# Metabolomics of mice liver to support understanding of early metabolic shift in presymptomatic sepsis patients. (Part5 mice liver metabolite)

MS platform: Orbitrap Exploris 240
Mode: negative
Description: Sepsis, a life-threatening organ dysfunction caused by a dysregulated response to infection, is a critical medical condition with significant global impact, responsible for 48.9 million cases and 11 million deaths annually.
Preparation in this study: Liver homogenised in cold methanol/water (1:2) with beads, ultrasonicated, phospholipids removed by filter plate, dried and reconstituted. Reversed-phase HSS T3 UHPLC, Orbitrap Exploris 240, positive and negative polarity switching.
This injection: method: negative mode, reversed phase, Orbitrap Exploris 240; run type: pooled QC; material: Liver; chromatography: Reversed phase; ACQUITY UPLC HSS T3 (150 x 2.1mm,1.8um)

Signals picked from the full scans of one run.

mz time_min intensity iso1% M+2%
129.867 2.56 1.6e5 - -
143.884 2.56 9.6e4 - -
123.902 2.57 1.7e5 - -
125.899 2.57 6.4e4 - -
126.874 2.57 3.9e4 - -
256.894 2.63 1.1e5 - -
244.963 2.63 1.0e5 - -
275.906 2.63 7.5e4 - -
260.934 2.63 7.4e4 - -
330.916 2.63 6.8e4 - -
340.945 2.63 4.6e4 - -
311.883 2.63 4.5e4 - -
256.963 2.63 4.2e4 - -
348.888 2.63 4.0e4 - -
102.949 2.64 2.8e5 - -
298.906 2.64 2.6e5 8 67
345.966 2.64 1.8e5 - -
309.989 2.64 1.7e5 10 -
217.931 2.64 1.4e5 - -
292.871 2.64 1.2e5 - -
227.960 2.64 1.1e5 - -
262.015 2.64 1.0e5 - -
208.910 2.64 1.0e5 - -
234.934 2.64 9.7e4 - -
290.010 2.64 8.9e4 - -
373.890 2.64 8.3e4 - -
255.822 2.64 7.2e4 - -
312.912 2.64 6.8e4 - -
253.908 2.64 6.0e4 - -
381.943 2.64 5.9e4 - -
347.963 2.64 5.8e4 - -
244.004 2.64 5.5e4 - -
250.905 2.64 5.4e4 - -
210.907 2.64 5.3e4 - -
322.940 2.64 5.3e4 - -
385.891 2.64 5.1e4 - -
210.958 2.64 5.0e4 - -
219.928 2.64 4.6e4 - -
548.824 2.64 3.9e4 - -
123.902 2.69 1.4e5 - -
102.934 2.69 8.0e4 - -
258.182 2.72 2.6e5 14 -
267.146 2.79 5.8e4 - -
291.920 2.86 7.1e4 - -
310.932 2.86 6.6e4 - -
285.931 2.86 5.4e4 - -
365.942 2.86 4.3e4 - -
102.934 2.91 7.8e4 - -
500.784 2.92 4.5e4 - -
123.902 2.95 2.0e5 - -
227.901 2.95 4.0e4 - -
133.907 2.96 1.2e5 - -
285.853 2.96 4.4e4 - -
263.071 2.97 6.5e4 - -
85.947 3.04 1.3e5 - -
275.919 3.04 1.1e5 - -
119.908 3.04 7.8e4 - -
192.929 3.04 4.7e4 - -
101.934 3.04 4.6e4 - -
130.936 3.04 4.5e4 - -
267.887 3.04 4.4e4 - -
115.921 3.04 4.2e4 - -
311.974 3.09 6.1e4 - -
322.003 3.09 5.8e4 - -
313.971 3.09 3.8e4 - -
332.031 3.10 7.8e4 - -
317.937 3.18 9.6e4 - -
319.934 3.18 6.4e4 - -
327.966 3.18 4.7e4 - -
123.902 3.19 1.7e5 - -
309.856 3.21 4.9e4 - -
463.793 3.23 4.8e4 42 -
219.863 3.24 2.2e5 - -
148.879 3.24 1.1e5 - -
123.878 3.24 1.1e5 - -
283.856 3.24 7.7e4 - -
145.881 3.24 6.6e4 - -
122.894 3.24 5.6e4 - -
171.879 3.24 4.9e4 - -
187.874 3.25 2.3e5 - -
238.875 3.25 1.7e5 - -
144.923 3.25 1.4e5 - -
213.873 3.25 1.3e5 - -
85.947 3.25 1.2e5 - -
119.908 3.25 9.7e4 - -
157.863 3.25 5.2e4 - -
101.934 3.25 4.7e4 - -
115.921 3.25 4.5e4 - -
99.926 3.25 4.1e4 - -
163.897 3.25 4.1e4 - -
102.949 3.29 2.8e5 - -
295.882 3.33 4.2e4 - -
263.866 3.33 4.1e4 - -
276.102 3.34 4.9e4 - -
466.792 3.36 4.5e4 - -
98.907 3.36 4.4e4 - -
455.758 3.37 3.8e4 - -
249.091 3.38 9.8e4 - -
173.987 3.39 7.6e4 - -
453.786 3.41 6.9e4 - -
